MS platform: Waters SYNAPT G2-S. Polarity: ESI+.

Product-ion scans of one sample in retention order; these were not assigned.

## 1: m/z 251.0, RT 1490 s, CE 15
243.3 999
236.4 944
155.8 854
185.5 708
51.6 654
65.2 599
200.6 581
216.9 545
239.0 509
140.6 472

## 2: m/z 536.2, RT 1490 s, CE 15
281.0 999
147.1 286
327.0 228
265.0 191
282.0 158
221.1 126
415.0 121
341.0 106
283.0 79
327.0 68

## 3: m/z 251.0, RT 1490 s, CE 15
206.0 999
51.5 905
157.0 840
153.1 776
248.9 711
157.0 646

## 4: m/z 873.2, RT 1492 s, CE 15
759.2 999
478.3 917
157.5 825
870.7 825
99.2 733
148.4 715
119.9 687
394.5 687
854.0 678
187.1 660

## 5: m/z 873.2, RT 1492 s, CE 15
634.6 999
500.0 985
644.4 903
311.3 862
700.1 807
161.7 753
739.5 753
517.5 671
604.7 643
160.0 630

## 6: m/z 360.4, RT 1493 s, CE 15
360.4 999
268.3 490
91.1 269
242.3 105
92.1 84
269.3 74
230.9 56
269.3 54
153.1 42
242.1 33

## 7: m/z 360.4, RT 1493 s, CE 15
360.4 999
268.3 894
91.1 130
269.3 94
270.3 44
360.3 31
98.3 28
167.2 25
322.5 25
270.3 21

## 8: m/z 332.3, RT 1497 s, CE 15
332.3 999
240.3 767
91.1 357
241.3 124
92.1 39
73.7 33
63.9 33
54.0 25
291.7 25
147.8 24

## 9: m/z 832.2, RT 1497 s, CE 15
355.1 999
281.0 843
221.1 479
341.0 231
356.1 222
267.0 171
267.0 165
282.0 160
357.1 150
415.0 138

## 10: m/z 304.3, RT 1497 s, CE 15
304.3 999
212.2 432
91.1 184
103.0 159
212.2 144
185.8 90
288.3 87
111.0 75
213.2 62
138.9 50

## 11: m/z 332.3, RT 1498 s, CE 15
332.3 999
240.3 609
91.1 189
241.3 86
191.0 25
92.1 20
280.8 19
203.0 18
159.0 14
229.7 13

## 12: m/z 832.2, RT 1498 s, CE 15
355.1 999
281.0 539
221.1 353
356.1 344
832.2 202
341.0 169
267.0 158
222.1 117
282.0 115
207.0 105

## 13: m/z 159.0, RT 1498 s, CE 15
131.0 999
102.0 841
115.1 631

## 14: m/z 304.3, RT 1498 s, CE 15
304.3 999
91.1 834
212.2 403
214.2 119
213.2 77
249.1 65
275.0 62
228.1 44

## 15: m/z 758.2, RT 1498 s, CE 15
281.0 999
341.0 481
221.1 285
758.2 239
503.1 237
283.0 220
415.0 209
429.1 201
327.0 195
282.0 193

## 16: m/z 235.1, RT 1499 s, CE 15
184.1 999
139.6 770
199.9 675
138.9 500
177.0 419
175.6 378
226.4 364
157.0 324
186.6 310
183.3 203

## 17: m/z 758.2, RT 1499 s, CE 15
281.0 999
341.0 384
221.1 347
282.0 331
429.1 240
147.1 215
355.1 208
758.2 204
503.1 153
207.0 152

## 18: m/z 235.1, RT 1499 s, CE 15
235.1 999
96.1 513
88.6 395
155.1 247
65.8 197
222.1 158
207.1 138

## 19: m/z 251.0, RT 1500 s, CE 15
92.6 999
50.1 852
148.9 852
107.1 795
68.7 749
212.3 738
72.7 727
146.9 670
54.5 659
205.1 647
